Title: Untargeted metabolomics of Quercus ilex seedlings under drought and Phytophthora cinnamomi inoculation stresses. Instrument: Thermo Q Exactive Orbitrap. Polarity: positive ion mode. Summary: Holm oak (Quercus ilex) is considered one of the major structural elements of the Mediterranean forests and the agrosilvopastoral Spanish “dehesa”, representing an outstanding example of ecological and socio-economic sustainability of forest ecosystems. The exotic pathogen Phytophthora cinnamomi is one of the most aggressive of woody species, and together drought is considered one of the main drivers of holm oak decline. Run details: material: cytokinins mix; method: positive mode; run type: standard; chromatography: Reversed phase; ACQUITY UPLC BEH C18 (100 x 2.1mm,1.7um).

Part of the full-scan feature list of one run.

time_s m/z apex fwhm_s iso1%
431 192.1380 1.1e5 8 -
431 106.9635 9.7e4 8 -
432 229.1406 2.4e5 4 -
432 197.0027 9.0e4 6 -
432 130.9831 8.8e4 12 -
433 304.9323 1.0e5 11 -
433 160.9897 1.0e5 14 -
433 149.9717 9.8e4 10 -
434 489.2637 1.9e5 7 -
434 237.0743 1.6e5 24 -
434 231.0836 1.2e5 16 -
435 136.0616 1.2e5 20 -
435 227.0883 1.1e5 14 -
435 128.1068 1.0e5 24 -
435 239.1246 1.0e5 6 -
435 191.1035 1.0e5 7 -
435 214.9881 9.5e4 12 -
436 217.1195 2.3e5 3 -
436 267.1565 1.1e5 19 -
436 97.9911 1.0e5 6 -
436 205.0029 9.6e5 433 -
436 171.0989 1.2e5 15 -
436 239.1485 1.2e5 22 -
436 283.2629 1.0e5 13 -
436 356.9090 9.6e4 11 -
437 254.1722 5.9e5 3 -
437 179.1068 1.4e5 7 -
437 198.0068 1.2e5 10 -
437 131.9907 1.2e5 15 -
437 185.1533 1.2e5 10 -
437 147.0135 1.1e5 8 -
437 271.1513 1.1e5 6 -
437 184.9768 1.0e5 6 -
437 225.9994 9.9e4 6 -
437 185.0310 9.2e4 4 -
439 225.1093 1.0e6 5 -
439 217.1431 4.6e5 5 -
439 109.0644 2.2e5 3 -
439 133.0291 9.5e4 30 -
440 159.0156 3.8e5 37 -
440 227.1613 1.6e5 4 -
440 247.0119 1.3e5 82 -
440 146.0598 1.2e5 12 -
440 283.1513 1.0e5 3 -
440 120.1017 8.2e4 4 -
440 157.0494 3.1e5 15 -
440 228.9782 1.1e5 25 -
440 245.1283 1.0e5 9 -
440 214.9987 9.7e4 7 -
442 173.0413 1.4e5 39 -
442 135.9816 1.1e5 5 -
443 209.1144 9.7e5 6 -
443 144.1381 4.3e5 5 -
443 159.0155 3.4e5 5 -
443 169.0497 1.7e5 36 -
444 187.1326 5.6e5 6 -
444 195.0996 1.5e5 20 -
444 173.1170 1.2e5 3 -
444 354.8663 1.0e5 8 -
444 126.9713 1.0e5 8 -
445 201.1482 1.5e5 6 -
445 145.0858 1.1e5 4 -
445 133.1010 2.8e5 6 -
445 215.1639 1.7e5 9 -
445 123.0438 1.2e5 10 -
446 149.0341 1.4e5 92 -
446 152.0705 1.3e5 43 -
446 265.9392 1.2e5 69 -
446 163.1246 1.2e5 4 -
446 106.0403 1.1e5 20 -
446 309.2267 9.9e4 6 -
446 199.0934 9.7e4 5 -
447 98.9862 1.4e5 22 -
447 100.9566 1.1e5 12 -
447 298.9603 1.0e5 20 -
447 133.0395 9.9e4 6 -
448 200.0929 8.2e5 3 -
448 414.2689 1.2e5 11 -
449 268.1880 5.5e5 4 -
449 236.1618 3.1e5 3 -
449 214.1799 2.7e5 4 -
449 389.2503 1.9e5 6 -
449 126.0548 1.2e5 13 -
449 130.9650 7.4e5 40 -
449 74.0680 1.2e5 20 -
449 116.9479 1.1e5 14 -
450 225.1093 1.2e6 5 -
450 203.1275 4.4e5 6 -
450 197.1535 1.9e5 54 -
450 182.9021 1.2e5 10 -
450 163.0499 1.1e5 11 -
450 136.1120 1.1e5 7 -
451 191.1639 4.7e5 4 -
451 192.1380 3.0e5 8 -
451 115.1116 2.0e5 35 -
451 127.0496 9.8e4 20 -
451 147.0135 9.6e4 6 -
452 399.1773 7.0e5 4 -
452 179.1037 5.9e5 4 -
452 139.1116 4.4e5 7 -
